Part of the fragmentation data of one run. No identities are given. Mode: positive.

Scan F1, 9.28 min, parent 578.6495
high [20-100%] at m/z 578.6577.
mid [5-20%] at m/z 228.1195 / 270.3204 / 324.3268 / 229.1171 / 244.1700 / 298.3407 / 300.2919 / 576.0703 / 382.1163 / 265.1597 / 314.0994 / 536.5031 / 123.0544.

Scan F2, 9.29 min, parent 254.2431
high [20-100%] at m/z 254.2451 / 195.2044 / 181.1000 / 237.1842.
mid [5-20%] at m/z 196.8555.

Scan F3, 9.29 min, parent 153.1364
high [20-100%] at m/z 153.1355 / 110.0693.
mid [5-20%] at m/z 95.0510 / 112.0714.

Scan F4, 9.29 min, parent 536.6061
high [20-100%] at m/z 536.6078 / 282.2773 / 283.2834 / 408.7820 / 489.8111.
mid [5-20%] at m/z 228.1154 / 194.0766 / 175.1372 / 98.9820 / 479.8156 / 300.3186 / 478.4123 / 494.7931 / 281.2935.

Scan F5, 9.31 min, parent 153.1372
high [20-100%] at m/z 153.1368 / 109.0667 / 124.0870.
mid [5-20%] at m/z 111.0760.

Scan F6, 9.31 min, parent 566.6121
high [20-100%] at m/z 564.6431 / 282.2781 / 310.3082.
mid [5-20%] at m/z 142.1273 / 307.0413 / 312.3191 / 183.0358 / 296.3297 / 283.2812 / 228.1176 / 314.3457 / 309.3185 / 312.7975 / 519.9642.

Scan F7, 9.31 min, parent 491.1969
high [20-100%] at m/z 228.1198 / 286.0788.
mid [5-20%] at m/z 318.7982 / 288.0716 / 98.9815 / 267.1653 / 419.1501 / 285.8082 / 267.2711 / 345.1583 / 238.0942 / 289.0785 / 321.2404 / 326.9516.

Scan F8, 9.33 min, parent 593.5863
high [20-100%] at m/z 310.3108 / 311.3100 / 228.1204.
mid [5-20%] at m/z 591.0751 / 306.0491 / 590.4841 / 201.0893 / 489.0503 / 327.3322 / 250.2473 / 309.3257 / 591.6802 / 355.0580 / 355.0089.

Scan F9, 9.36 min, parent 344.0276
high [20-100%] at m/z 228.1179.
mid [5-20%] at m/z 342.2685 / 342.0535 / 219.9398 / 304.9708 / 280.8665 / 302.0273 / 229.1199 / 163.0768 / 218.8965 / 328.0804 / 256.1445.
low [0-5%] at m/z 262.2048 / 262.7758.

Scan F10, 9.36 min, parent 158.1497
high [20-100%] at m/z 158.1536.
mid [5-20%] at m/z 99.0899.
low [0-5%] at m/z 78.3565.

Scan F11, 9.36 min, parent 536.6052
high [20-100%] at m/z 536.6108 / 282.2777.
mid [5-20%] at m/z 494.8010 / 228.1193 / 363.8133 / 300.3064 / 408.7885 / 422.2333 / 289.7892 / 212.1904 / 534.5861 / 415.7791 / 277.0355 / 471.7950.

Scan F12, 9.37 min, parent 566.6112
high [20-100%] at m/z 564.6411 / 564.6001 / 311.3155.
mid [5-20%] at m/z 228.1197 / 298.3399 / 147.1078 / 465.2335 / 310.3103 / 203.8835 / 312.3571 / 244.1050 / 314.3235 / 385.2016 / 326.3330.

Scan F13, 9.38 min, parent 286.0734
high [20-100%] at m/z 228.1186.
mid [5-20%] at m/z 262.8912 / 281.9096 / 142.0954 / 244.8828 / 114.1361 / 236.8898 / 243.1194 / 80.9479.
low [0-5%] at m/z 222.8627 / 243.8675 / 229.8083 / 229.1711.

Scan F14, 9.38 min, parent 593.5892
high [20-100%] at m/z 310.3088 / 593.5952 / 327.3352 / 311.3184.
mid [5-20%] at m/z 228.1157 / 590.3954 / 309.3236 / 391.2772 / 298.2774 / 151.1148 / 321.7511 / 433.2940 / 227.0167 / 279.9077.

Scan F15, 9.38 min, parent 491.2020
high [20-100%] at m/z 228.1184 / 286.0769 / 80.9461 / 127.1444 / 288.0787 / 395.8166 / 252.2787 / 421.2296 / 135.0250 / 448.3839 / 410.8223 / 99.1192 / 229.1199 / 289.0785.

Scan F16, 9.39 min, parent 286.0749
high [20-100%] at m/z 228.1219 / 229.1154.
mid [5-20%] at m/z 284.1518 / 284.3004 / 119.0205 / 80.9469 / 243.8776 / 280.9022 / 269.1438 / 269.1205 / 244.8834 / 228.1741 / 244.0034 / 286.0772.

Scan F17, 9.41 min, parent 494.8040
high [20-100%] at m/z 228.1136 / 270.3151 / 229.1301 / 207.1730 / 228.1375 / 336.7941 / 271.1437 / 288.0661 / 492.3134 / 363.7761 / 381.1596 / 267.2638 / 453.8021 / 239.0760.

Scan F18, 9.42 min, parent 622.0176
high [20-100%] at m/z 622.0250.
mid [5-20%] at m/z 539.9999 / 161.1168 / 618.4006 / 289.9543 / 331.9543 / 228.1187 / 254.0245 / 242.1401 / 349.2735 / 579.3787 / 332.9446 / 620.5150 / 274.9085.

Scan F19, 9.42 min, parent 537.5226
high [20-100%] at m/z 282.2746 / 228.1205 / 408.7937 / 490.8062 / 489.8140 / 202.0567 / 519.4902 / 167.1056 / 471.7937 / 337.8261 / 479.3327 / 318.7938 / 283.2818 / 253.0303.

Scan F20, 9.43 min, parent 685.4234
high [20-100%] at m/z 685.4310.
mid [5-20%] at m/z 115.1120 / 231.1918 / 409.2677 / 175.1499 / 325.8773 / 533.3380 / 173.1510 / 399.1678 / 243.1749 / 81.0412 / 233.1717 / 683.4285 / 675.4943.

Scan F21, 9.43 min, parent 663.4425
high [20-100%] at m/z 663.4467 / 495.2629 / 327.0792 / 552.3256 / 439.1963 / 551.3216 / 607.3878 / 228.1220 / 661.4873 / 383.1315.
mid [5-20%] at m/z 496.2666 / 440.1989 / 661.4210 / 167.0862.

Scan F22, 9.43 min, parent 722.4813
high [20-100%] at m/z 663.4531 / 439.2006 / 685.4374 / 664.4492 / 495.2618 / 607.3940 / 551.3320.
mid [5-20%] at m/z 496.2624 / 608.3965 / 228.1213 / 383.1376 / 328.0826 / 327.0871 / 665.4575.

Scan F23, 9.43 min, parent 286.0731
high [20-100%] at m/z 228.1189.
mid [5-20%] at m/z 229.1270 / 80.9474 / 126.9693 / 220.8619 / 284.2967 / 262.8866 / 263.8925 / 82.9439 / 115.9588 / 243.8869 / 202.8618.
low [0-5%] at m/z 263.8511.

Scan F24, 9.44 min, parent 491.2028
high [20-100%] at m/z 228.1196 / 286.0836.
mid [5-20%] at m/z 174.0214 / 407.9728 / 267.1628 / 293.0681 / 229.8066 / 288.0792 / 177.0144 / 357.9899 / 489.3160 / 153.1641 / 181.0289 / 409.0247.

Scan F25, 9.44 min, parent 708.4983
high [20-100%] at m/z 495.2613 / 663.4470 / 551.3276 / 607.3881 / 439.1981 / 706.8095 / 327.0844 / 383.1361 / 496.2694 / 706.9875 / 439.9563 / 261.0487.
mid [5-20%] at m/z 691.7406 / 664.4373.

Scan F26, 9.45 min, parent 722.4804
high [20-100%] at m/z 663.4490 / 607.3807 / 685.4363 / 495.2733 / 664.4672 / 439.2008 / 551.3242.
mid [5-20%] at m/z 608.3933 / 496.2693 / 383.1342 / 665.4563 / 552.3181 / 327.0795 / 720.8202.

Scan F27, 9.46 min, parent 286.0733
high [20-100%] at m/z 228.1188.
mid [5-20%] at m/z 229.1160 / 80.9506 / 100.9576 / 243.9717 / 286.0727 / 233.8958 / 203.1758 / 228.0898 / 210.1085 / 230.8609 / 261.8943 / 228.1552 / 227.9271.

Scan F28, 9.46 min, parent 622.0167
high [20-100%] at m/z 622.0142 / 377.9738.
mid [5-20%] at m/z 380.9801 / 382.9989 / 417.1722 / 106.0231 / 566.6129 / 477.2611 / 228.1160 / 391.9818 / 536.3491 / 229.9197 / 559.6025 / 417.2622.

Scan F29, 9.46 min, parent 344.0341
high [20-100%] at m/z 228.1184.
mid [5-20%] at m/z 228.1617 / 261.8925 / 163.0695 / 229.1205 / 215.0051 / 299.9052 / 272.8782 / 226.2152 / 258.9154 / 285.1238 / 184.0418.
low [0-5%] at m/z 228.0862.

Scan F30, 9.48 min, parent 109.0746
high [20-100%] at m/z 109.0736.
mid [5-20%] at m/z 107.9664 / 108.0644.

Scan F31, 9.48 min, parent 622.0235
high [20-100%] at m/z 622.0244 / 228.1213.
mid [5-20%] at m/z 540.0135 / 475.9923 / 415.9619 / 567.1929 / 269.9268 / 619.3937 / 286.0387 / 619.4435 / 342.0060 / 377.9693 / 510.3961 / 209.1051.

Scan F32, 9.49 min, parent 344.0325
high [20-100%] at m/z 228.1198.
mid [5-20%] at m/z 229.1274 / 215.8660 / 107.9673 / 98.0550 / 227.2058 / 267.2046 / 226.2111 / 253.8786 / 263.8820 / 266.1293 / 301.1939.
low [0-5%] at m/z 274.7658.

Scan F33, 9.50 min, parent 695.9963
high [20-100%] at m/z 173.1550 / 115.1124 / 272.1930 / 226.0206 / 371.2375 / 679.4455 / 243.1705 / 503.3605 / 265.2659 / 685.5372 / 602.4398 / 693.5029.
mid [5-20%] at m/z 694.4457 / 265.1736.

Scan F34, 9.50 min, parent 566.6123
high [20-100%] at m/z 564.6385 / 228.1173.
mid [5-20%] at m/z 315.3399 / 519.8192 / 298.3360 / 101.0600 / 484.3697 / 333.8380 / 563.4630 / 483.8909 / 313.3656 / 522.7764 / 205.1001 / 283.2738.

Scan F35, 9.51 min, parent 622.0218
high [20-100%] at m/z 566.6179 / 228.1186 / 619.4620 / 620.4144 / 415.9684 / 457.0103 / 309.9451 / 557.9609 / 372.9735 / 315.2856 / 417.9711 / 479.9215 / 341.9865 / 381.9779.

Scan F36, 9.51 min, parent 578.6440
high [20-100%] at m/z 228.1207 / 375.1496 / 229.1255 / 175.1359 / 470.7438 / 411.9322 / 371.0628 / 407.2350 / 282.0951 / 434.2646 / 535.4307 / 226.1011 / 321.2392 / 436.3639.

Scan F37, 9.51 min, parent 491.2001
high [20-100%] at m/z 286.0789 / 228.1224 / 288.0771 / 244.1046 / 175.1357 / 205.0304 / 221.1559 / 449.8206 / 447.7649 / 422.0057.
mid [5-20%] at m/z 318.0199 / 489.3040 / 356.9656 / 451.9837.

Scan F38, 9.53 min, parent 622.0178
high [20-100%] at m/z 228.1158 / 413.9714 / 97.1010 / 558.0266 / 344.0079 / 327.3081 / 377.9745 / 620.0900 / 222.9578 / 272.0018 / 563.4189 / 416.1736 / 291.9375 / 536.5781.

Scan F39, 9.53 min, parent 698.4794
high [20-100%] at m/z 698.4864.
mid [5-20%] at m/z 696.5127 / 347.2857.
low [0-5%] at m/z 206.1382 / 647.7740 / 679.6365 / 475.3141 / 265.1122 / 249.2366 / 228.1143 / 240.1703 / 371.1133 / 688.5176 / 229.0945.

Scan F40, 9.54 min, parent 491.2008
high [20-100%] at m/z 228.1194 / 286.0769.
mid [5-20%] at m/z 322.0094 / 265.8405 / 453.7827 / 347.2533 / 98.9851 / 267.2617 / 80.9473 / 270.2068 / 489.1775 / 304.0318 / 229.1219 / 472.8237.

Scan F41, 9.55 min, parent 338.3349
high [20-100%] at m/z 153.0056 / 112.9991 / 232.0436 / 127.1469 / 168.9598 / 262.0513 / 238.0998 / 253.1202 / 109.0979 / 184.1708 / 174.9786 / 298.0299 / 297.0498 / 300.0261.

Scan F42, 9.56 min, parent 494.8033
high [20-100%] at m/z 228.1173 / 288.0764 / 183.2073 / 188.8750 / 123.0535 / 289.7683.
mid [5-20%] at m/z 316.8038 / 351.2862 / 296.3311 / 286.0710 / 237.0914 / 256.9172 / 256.8387 / 287.1253.

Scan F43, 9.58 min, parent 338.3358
high [20-100%] at m/z 338.3387 / 222.1096.
mid [5-20%] at m/z 298.0510 / 223.0444 / 198.1837 / 336.2299 / 321.3064 / 260.0381.
low [0-5%] at m/z 324.8195 / 260.2326.

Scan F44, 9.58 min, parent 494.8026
high [20-100%] at m/z 228.1221 / 288.0697 / 288.0895 / 213.2152 / 423.7994 / 478.3769 / 454.1182 / 272.3234 / 229.1234 / 181.1928 / 328.1879 / 363.8056 / 451.7818 / 490.8045.

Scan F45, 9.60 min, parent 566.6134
high [20-100%] at m/z 566.6208 / 564.6420 / 228.1188.
mid [5-20%] at m/z 310.3092 / 311.3099 / 309.3215 / 299.3083 / 272.1935 / 282.2674 / 115.1102 / 298.3433 / 325.3370 / 448.9817 / 209.0858.

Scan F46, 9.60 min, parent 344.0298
high [20-100%] at m/z 228.1195 / 206.9334 / 342.2865 / 135.9306 / 209.1144 / 239.1456 / 131.9304 / 221.8795 / 155.0674 / 304.0260.
mid [5-20%] at m/z 327.2017 / 167.9803 / 297.8957 / 320.9051.

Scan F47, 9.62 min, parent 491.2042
high [20-100%] at m/z 228.1229 / 286.0785 / 229.1234 / 228.0973 / 114.1006 / 287.0887.
mid [5-20%] at m/z 288.0732 / 270.3046 / 135.0852 / 98.9829 / 100.0746 / 307.2203 / 471.7784 / 195.2040.

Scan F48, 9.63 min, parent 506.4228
high [20-100%] at m/z 467.1838 / 282.2839 / 265.2040 / 469.1882 / 271.2740 / 448.4005 / 153.1170 / 238.1812 / 299.3111 / 257.3029 / 302.0489 / 423.9765 / 209.0629 / 228.1325.

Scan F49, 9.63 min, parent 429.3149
high [20-100%] at m/z 429.3167 / 228.1247 / 225.1048 / 355.1409 / 223.0979.
mid [5-20%] at m/z 189.9801 / 229.0808 / 317.9700 / 370.2347 / 298.0312 / 229.1275 / 387.9768 / 225.0133 / 427.3282.

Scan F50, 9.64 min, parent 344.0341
high [20-100%] at m/z 228.1201.
mid [5-20%] at m/z 301.0754 / 151.9440 / 262.8891 / 229.1284 / 226.2135 / 269.2285 / 325.2491 / 342.2665 / 189.0328 / 320.9167 / 228.0926 / 215.8661 / 342.1920.

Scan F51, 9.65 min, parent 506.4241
high [20-100%] at m/z 254.2522 / 282.2778 / 187.9866 / 255.0665 / 206.1440 / 467.1893 / 82.9909 / 183.2179 / 226.1011 / 471.1311 / 346.0415 / 207.1463 / 253.2729 / 392.2000.

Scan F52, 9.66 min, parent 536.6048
high [20-100%] at m/z 489.7998 / 282.2754 / 453.7943 / 318.7886 / 312.3217 / 298.3461 / 281.3001 / 273.7901 / 471.8033 / 228.1184 / 454.7726 / 279.8074 / 492.8078 / 283.2876.

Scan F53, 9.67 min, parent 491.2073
high [20-100%] at m/z 228.1219 / 286.0820.
mid [5-20%] at m/z 377.9884 / 288.0608 / 287.0952 / 288.0810 / 226.1038 / 287.1248 / 209.0502 / 354.9698 / 274.8057 / 335.9492 / 454.1344 / 229.1252.

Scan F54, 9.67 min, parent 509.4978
high [20-100%] at m/z 282.2773 / 254.2519 / 133.0879 / 470.3830 / 183.2107 / 99.1162 / 407.3534 / 375.9281 / 415.1152 / 270.3167 / 466.4070 / 291.8176 / 280.1005 / 285.3426.

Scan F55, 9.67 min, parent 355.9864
high [20-100%] at m/z 228.1223 / 226.1043 / 241.0426 / 229.1187 / 215.1252 / 280.2004 / 166.9785 / 145.0536 / 334.9826 / 207.0818 / 320.0186.
mid [5-20%] at m/z 254.0345 / 321.0230 / 284.0440.

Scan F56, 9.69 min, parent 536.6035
high [20-100%] at m/z 536.6101 / 489.8015 / 453.7849.
mid [5-20%] at m/z 316.7892 / 408.7829 / 282.2717 / 284.9898 / 298.3436 / 422.9747 / 299.2976 / 359.8179 / 454.7773 / 477.4265 / 98.9836.

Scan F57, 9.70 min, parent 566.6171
high [20-100%] at m/z 566.6214 / 564.6430.
mid [5-20%] at m/z 309.3189 / 228.1232 / 283.2858 / 249.0530.
low [0-5%] at m/z 484.0443 / 226.1019 / 311.3051 / 320.0288 / 564.6955 / 267.2671 / 450.1907 / 121.1011.

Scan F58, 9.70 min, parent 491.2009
high [20-100%] at m/z 228.1194 / 286.0793 / 288.1268 / 101.0700 / 255.1389 / 288.0781 / 107.9642 / 365.1305 / 336.9976.
mid [5-20%] at m/z 489.4164 / 229.1256 / 319.8192 / 210.8191 / 82.9906.

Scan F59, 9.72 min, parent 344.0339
high [20-100%] at m/z 228.1179 / 174.9552 / 284.0607.
mid [5-20%] at m/z 270.8943 / 304.9980 / 225.2039 / 302.9935 / 266.8597 / 87.9753 / 229.1170 / 233.9435 / 322.9763 / 240.1891 / 228.2322.

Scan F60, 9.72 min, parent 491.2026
high [20-100%] at m/z 286.0793 / 228.1187 / 288.0742.
mid [5-20%] at m/z 489.4236 / 135.9617 / 471.7782 / 300.0258 / 226.1102 / 270.2003 / 488.3257 / 489.3084 / 277.1786 / 489.3627 / 271.7952.

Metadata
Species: Homo sapiens
Mass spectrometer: maXis
Preparation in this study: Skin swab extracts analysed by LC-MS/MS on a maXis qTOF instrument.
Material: skin swab extract
Project: skin swabs
Keywords: skin swabs, lesions
